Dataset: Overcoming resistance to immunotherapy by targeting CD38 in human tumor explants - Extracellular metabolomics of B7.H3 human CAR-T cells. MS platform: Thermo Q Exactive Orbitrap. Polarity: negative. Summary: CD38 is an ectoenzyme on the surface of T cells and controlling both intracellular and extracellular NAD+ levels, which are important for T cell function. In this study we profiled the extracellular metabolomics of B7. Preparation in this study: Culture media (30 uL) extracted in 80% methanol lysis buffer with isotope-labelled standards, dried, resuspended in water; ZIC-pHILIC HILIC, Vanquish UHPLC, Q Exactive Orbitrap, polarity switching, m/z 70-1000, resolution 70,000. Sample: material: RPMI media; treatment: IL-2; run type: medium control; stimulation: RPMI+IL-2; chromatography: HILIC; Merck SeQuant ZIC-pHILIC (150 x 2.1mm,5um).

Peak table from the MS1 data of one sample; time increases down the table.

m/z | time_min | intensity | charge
356.029 | 4.86 | 2.0e5 | -
338.036 | 4.86 | 1.9e5 | -
173.095 | 4.88 | 1.3e6 | -
165.069 | 4.88 | 7.9e5 | -
204.064 | 4.88 | 7.0e5 | -
258.007 | 4.88 | 6.0e5 | -
197.076 | 4.88 | 5.8e5 | -
156.075 | 4.88 | 5.7e5 | -
83.014 | 4.88 | 5.4e5 | -
265.043 | 4.88 | 5.2e5 | -
281.098 | 4.88 | 3.8e5 | -
277.056 | 4.88 | 3.2e5 | -
187.108 | 4.88 | 3.0e5 | -
158.061 | 4.88 | 2.8e5 | -
520.122 | 4.88 | 2.2e5 | -
88.040 | 4.88 | 2.0e5 | -
119.035 | 4.88 | 1.9e5 | -
560.144 | 4.88 | 1.9e5 | -
595.171 | 4.90 | 2.2e6 | 1
408.140 | 4.90 | 8.3e5 | 1
546.154 | 4.90 | 7.6e5 | 1
144.030 | 4.90 | 5.0e5 | -
306.057 | 4.90 | 3.4e5 | -
414.097 | 4.90 | 3.4e5 | -
78.137 | 4.90 | 3.1e5 | -
317.051 | 4.90 | 2.8e5 | -
78.136 | 4.90 | 2.2e5 | -
274.012 | 4.90 | 2.2e5 | -
126.056 | 4.90 | 2.1e5 | -
660.225 | 4.90 | 2.0e5 | -
519.129 | 4.92 | 5.9e5 | -
164.063 | 4.92 | 5.7e5 | -
307.088 | 4.92 | 4.4e5 | -
706.213 | 4.92 | 4.2e5 | -
454.065 | 4.92 | 3.2e5 | -
571.215 | 4.92 | 2.8e5 | -
149.994 | 4.92 | 2.5e5 | -
173.009 | 4.93 | 4.8e5 | -
233.092 | 4.93 | 4.4e5 | -
253.075 | 4.93 | 3.7e5 | -
